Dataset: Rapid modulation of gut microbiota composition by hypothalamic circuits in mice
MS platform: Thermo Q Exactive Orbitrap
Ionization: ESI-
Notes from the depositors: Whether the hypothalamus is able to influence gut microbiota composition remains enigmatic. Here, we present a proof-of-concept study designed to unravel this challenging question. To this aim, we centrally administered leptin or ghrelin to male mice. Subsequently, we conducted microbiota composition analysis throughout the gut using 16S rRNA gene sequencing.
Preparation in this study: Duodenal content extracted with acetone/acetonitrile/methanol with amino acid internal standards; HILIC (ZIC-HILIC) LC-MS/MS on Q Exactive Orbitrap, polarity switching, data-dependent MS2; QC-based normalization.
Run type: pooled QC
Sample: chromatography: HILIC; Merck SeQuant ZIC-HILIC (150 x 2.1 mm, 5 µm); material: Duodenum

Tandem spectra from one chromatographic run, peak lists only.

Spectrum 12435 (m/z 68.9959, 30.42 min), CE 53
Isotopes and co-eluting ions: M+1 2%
-----
(61.6265,88)
(66.9304,100)
-----

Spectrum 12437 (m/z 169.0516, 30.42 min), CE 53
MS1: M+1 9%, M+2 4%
-----
(83.0147,100)
(85.0302,61)
(91.9901,72)
(101.9370,59)
(113.1465,64)
(169.0527,74)
-----

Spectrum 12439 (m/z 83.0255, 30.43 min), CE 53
-----
(72.8771,10)
(83.0256,100)
-----

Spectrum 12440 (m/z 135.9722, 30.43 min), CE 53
-----
(61.9884,100)
(62.9927,6)
(80.9030,6)
(84.0346,6)
(91.9890,10)
(135.9732,14)
-----

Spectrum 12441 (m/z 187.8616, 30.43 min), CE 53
-----
(59.9665,16)
(61.9883,100)
(91.9901,45)
(112.8591,21)
(131.8896,19)
(141.8697,52)
(159.8804,38)
-----

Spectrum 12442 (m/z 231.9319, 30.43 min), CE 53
-----
(61.9883,100)
(70.9153,10)
(91.9911,18)
(99.9270,25)
-----

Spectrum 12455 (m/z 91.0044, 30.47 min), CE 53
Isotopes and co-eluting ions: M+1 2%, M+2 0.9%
-----
(53.2435,84)
(60.3501,85)
(78.0346,100)
(81.2577,85)
-----

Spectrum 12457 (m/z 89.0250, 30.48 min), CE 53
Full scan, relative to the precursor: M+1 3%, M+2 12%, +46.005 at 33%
-----
(64.8809,6)
(67.3240,5)
(74.5074,6)
(79.9753,7)
(89.0250,100)
-----

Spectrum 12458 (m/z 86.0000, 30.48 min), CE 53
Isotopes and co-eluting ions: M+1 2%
-----
(55.7741,5)
(57.8236,5)
(60.6631,5)
(86.0003,100)
-----

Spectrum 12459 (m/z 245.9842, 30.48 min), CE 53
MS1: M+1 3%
-----
(61.9883,100)
(91.9902,3)
-----

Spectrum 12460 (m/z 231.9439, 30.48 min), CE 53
-----
(61.9884,100)
(91.9872,7)
(91.9920,14)
(99.9268,16)
(131.0046,7)
(165.0527,8)
(167.1379,7)
-----

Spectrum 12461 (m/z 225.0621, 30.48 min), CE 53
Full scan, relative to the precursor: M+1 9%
-----
(51.1073,67)
(59.3512,72)
(61.0493,82)
(63.2714,64)
(91.9900,100)
(153.5562,91)
(154.8074,89)
-----

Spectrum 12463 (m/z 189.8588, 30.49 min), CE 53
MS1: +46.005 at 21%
-----
(50.9031,21)
(57.9405,21)
(61.9884,100)
(143.8668,43)
(161.8764,28)
(184.9767,26)
-----

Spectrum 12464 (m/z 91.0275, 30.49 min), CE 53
-----
(70.9614,66)
(77.5377,100)
(77.6976,70)
-----

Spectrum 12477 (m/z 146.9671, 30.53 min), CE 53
-----
(61.9884,100)
-----

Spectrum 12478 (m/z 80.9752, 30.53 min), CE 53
-----
(55.0390,71)
(59.0503,72)
(59.9101,76)
(59.9418,85)
(59.9473,100)
(60.9827,72)
(61.0265,80)
(62.0895,73)
(64.9486,78)
(65.9022,72)
(67.0345,69)
(67.0503,76)
(70.0716,73)
(73.1015,99)
-----

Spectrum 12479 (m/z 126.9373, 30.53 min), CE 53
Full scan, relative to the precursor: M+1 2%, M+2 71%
-----
(72.9936,10)
(82.9466,100)
(105.9925,9)
-----

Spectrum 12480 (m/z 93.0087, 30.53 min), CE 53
-----
(64.0066,29)
(65.0147,93)
(93.0107,100)
-----

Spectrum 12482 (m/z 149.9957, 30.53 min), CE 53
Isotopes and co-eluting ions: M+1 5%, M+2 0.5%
-----
(63.1412,43)
(86.9428,48)
(92.9288,100)
(110.5813,46)
(117.5096,45)
(133.9539,49)
(134.3234,50)
-----

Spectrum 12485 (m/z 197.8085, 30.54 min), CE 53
-----
(61.9885,100)
(62.9377,67)
(100.0468,60)
(162.8413,84)
-----

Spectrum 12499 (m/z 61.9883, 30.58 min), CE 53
-----
(61.9884,100)
-----

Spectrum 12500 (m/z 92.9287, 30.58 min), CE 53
-----
(64.0069,25)
(65.0145,94)
(65.9986,48)
(92.9290,100)
-----

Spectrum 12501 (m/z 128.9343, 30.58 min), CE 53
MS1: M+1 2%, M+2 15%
-----
(53.0572,14)
(81.9740,18)
(84.1124,17)
(84.9437,100)
(96.1089,19)
-----

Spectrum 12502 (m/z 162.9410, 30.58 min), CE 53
-----
(58.7210,3)
(61.9883,100)
(75.9927,3)
(76.2440,3)
-----

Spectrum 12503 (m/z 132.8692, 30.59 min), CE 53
-----
(68.9959,100)
(71.0140,42)
(72.9937,10)
(112.9875,12)
(115.0050,42)
(132.8693,54)
-----

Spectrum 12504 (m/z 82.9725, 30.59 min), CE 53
-----
(83.0256,100)
(83.3988,10)
-----

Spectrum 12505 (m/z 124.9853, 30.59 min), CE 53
-----
(61.9883,100)
(79.0200,5)
(96.9613,6)
(105.1826,4)
-----

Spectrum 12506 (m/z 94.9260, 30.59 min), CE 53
-----
(54.1699,35)
(66.4661,32)
(67.3565,33)
(71.7422,37)
(73.2462,40)
(91.9929,41)
(94.9262,100)
-----

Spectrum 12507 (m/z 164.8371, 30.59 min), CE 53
-----
(53.2951,34)
(55.0900,36)
(61.9883,100)
(65.3364,35)
(105.1417,44)
(108.8494,39)
(143.3170,41)
-----

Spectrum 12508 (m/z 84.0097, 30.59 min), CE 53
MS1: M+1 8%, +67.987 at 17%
-----
(55.4278,100)
(62.5988,81)
(62.6360,74)
(78.0156,76)
-----

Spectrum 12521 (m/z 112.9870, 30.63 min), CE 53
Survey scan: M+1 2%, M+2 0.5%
-----
(68.9958,100)
(112.9870,4)
-----

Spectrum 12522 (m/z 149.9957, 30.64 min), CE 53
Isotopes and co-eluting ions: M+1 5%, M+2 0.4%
-----
(51.0689,16)
(53.0213,17)
(58.9569,16)
(60.0748,20)
(91.9912,28)
(106.0059,49)
(127.0528,21)
(149.9957,100)
-----

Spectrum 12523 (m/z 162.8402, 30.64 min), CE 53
-----
(61.9884,100)
(91.9904,7)
(102.9800,4)
(162.8404,7)
-----

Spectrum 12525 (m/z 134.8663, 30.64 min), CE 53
-----
(65.0146,32)
(91.9912,11)
(92.0262,58)
(113.0846,11)
(134.8668,100)
-----

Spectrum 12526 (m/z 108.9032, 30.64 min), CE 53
-----
(50.9890,51)
(54.7866,65)
(71.1312,61)
(91.9883,100)
(91.9930,88)
-----

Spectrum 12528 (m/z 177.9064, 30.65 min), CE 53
-----
(55.2111,13)
(57.6943,12)
(61.8867,13)
(61.9883,100)
(64.5834,11)
(81.7328,13)
(134.1321,14)
-----

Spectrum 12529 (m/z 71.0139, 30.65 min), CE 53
-----
(53.0032,12)
(56.8618,12)
(58.8214,11)
(63.1664,11)
(63.5944,10)
(71.0140,100)
-----

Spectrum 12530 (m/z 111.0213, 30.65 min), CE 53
-----
(58.3418,54)
(70.5151,75)
(70.5791,71)
(78.9592,100)
(96.4548,63)
-----

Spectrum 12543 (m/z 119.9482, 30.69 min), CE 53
-----
(61.9884,100)
-----

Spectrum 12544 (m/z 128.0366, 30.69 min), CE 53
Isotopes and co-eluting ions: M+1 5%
-----
(53.8957,8)
(83.9938,8)
(91.9903,12)
(128.0368,100)
-----

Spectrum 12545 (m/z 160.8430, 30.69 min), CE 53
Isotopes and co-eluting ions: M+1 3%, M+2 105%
-----
(51.9435,16)
(53.4745,21)
(66.5710,20)
(72.2565,19)
(75.7882,23)
(84.2913,20)
(139.4930,22)
(142.7179,21)
(160.8430,100)
-----

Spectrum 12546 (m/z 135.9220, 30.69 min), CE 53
-----
(52.6166,5)
(52.8924,5)
(53.6976,5)
(58.2213,5)
(58.7159,7)
(61.9884,100)
(71.8747,5)
-----

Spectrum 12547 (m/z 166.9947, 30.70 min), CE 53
-----
(53.9604,16)
(68.9959,100)
(91.9907,41)
(102.0992,19)
(113.9171,22)
-----

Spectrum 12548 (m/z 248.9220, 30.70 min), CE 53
-----
(50.6133,31)
(51.5501,29)
(51.6352,29)
(70.4695,32)
(89.7832,39)
(91.9889,50)
(91.9939,37)
(99.9272,100)
(136.2132,34)
-----

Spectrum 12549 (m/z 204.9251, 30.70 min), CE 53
-----
(59.2564,9)
(61.0221,10)
(61.9883,100)
(66.6062,9)
(71.4921,12)
(77.4173,13)
(130.3940,9)
(132.2353,11)
(144.2760,10)
-----

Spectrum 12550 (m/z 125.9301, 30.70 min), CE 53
-----
(59.4653,34)
(67.8766,33)
(68.2028,32)
(86.1060,31)
(125.9307,100)
-----

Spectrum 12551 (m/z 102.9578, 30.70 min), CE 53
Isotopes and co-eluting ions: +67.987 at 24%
-----
(53.4847,80)
(58.6865,66)
(59.1273,68)
(61.0689,87)
(61.9883,98)
(68.9262,71)
(84.5810,77)
(97.6649,100)
-----

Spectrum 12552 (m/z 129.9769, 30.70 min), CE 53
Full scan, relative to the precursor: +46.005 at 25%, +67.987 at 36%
-----
(61.9884,100)
(65.0656,12)
(67.0058,14)
(75.0273,11)
-----

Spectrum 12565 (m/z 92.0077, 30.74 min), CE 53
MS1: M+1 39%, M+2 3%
-----
(54.6609,64)
(62.0870,65)
(63.1584,76)
(80.8114,100)
-----

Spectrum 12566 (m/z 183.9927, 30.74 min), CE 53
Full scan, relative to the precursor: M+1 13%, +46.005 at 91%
-----
(59.9294,3)
(68.9958,100)
(69.9992,52)
(91.9903,6)
(92.1180,3)
(112.9871,4)
(113.9902,20)
(150.0829,3)
-----

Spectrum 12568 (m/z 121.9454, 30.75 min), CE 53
-----
(61.9884,100)
(64.0832,3)
(75.0605,3)
(94.0308,5)
-----

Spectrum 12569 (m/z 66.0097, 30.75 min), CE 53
-----
(55.1888,2)
(56.6847,1)
(66.0098,100)
-----

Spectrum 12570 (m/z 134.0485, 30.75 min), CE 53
-----
(60.0525,40)
(80.9659,42)
(91.9903,48)
(92.8875,43)
(134.0488,100)
-----

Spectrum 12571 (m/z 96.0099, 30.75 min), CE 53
-----
(50.0034,58)
(68.0143,100)
(86.9415,17)
(96.0101,45)
-----

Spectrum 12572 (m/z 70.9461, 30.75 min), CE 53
-----
(55.1581,94)
(62.4272,100)
-----

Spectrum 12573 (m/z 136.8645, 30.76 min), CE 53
-----
(91.9918,37)
(93.0359,28)
(103.0343,22)
(136.8642,100)
-----

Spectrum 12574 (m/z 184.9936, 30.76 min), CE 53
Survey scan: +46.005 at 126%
-----
(68.9959,100)
(91.9894,27)
(114.9905,28)
(179.0182,24)
-----

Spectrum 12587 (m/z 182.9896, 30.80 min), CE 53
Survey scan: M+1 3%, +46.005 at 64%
-----
(68.9959,100)
(112.9872,26)
-----

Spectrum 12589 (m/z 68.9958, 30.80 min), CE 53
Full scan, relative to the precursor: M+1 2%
-----
(60.0106,100)
(62.6426,97)
-----

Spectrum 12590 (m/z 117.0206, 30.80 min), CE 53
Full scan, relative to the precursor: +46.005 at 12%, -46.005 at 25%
-----
(73.0298,100)
(91.9895,18)
(99.9270,40)
(117.0208,15)
-----
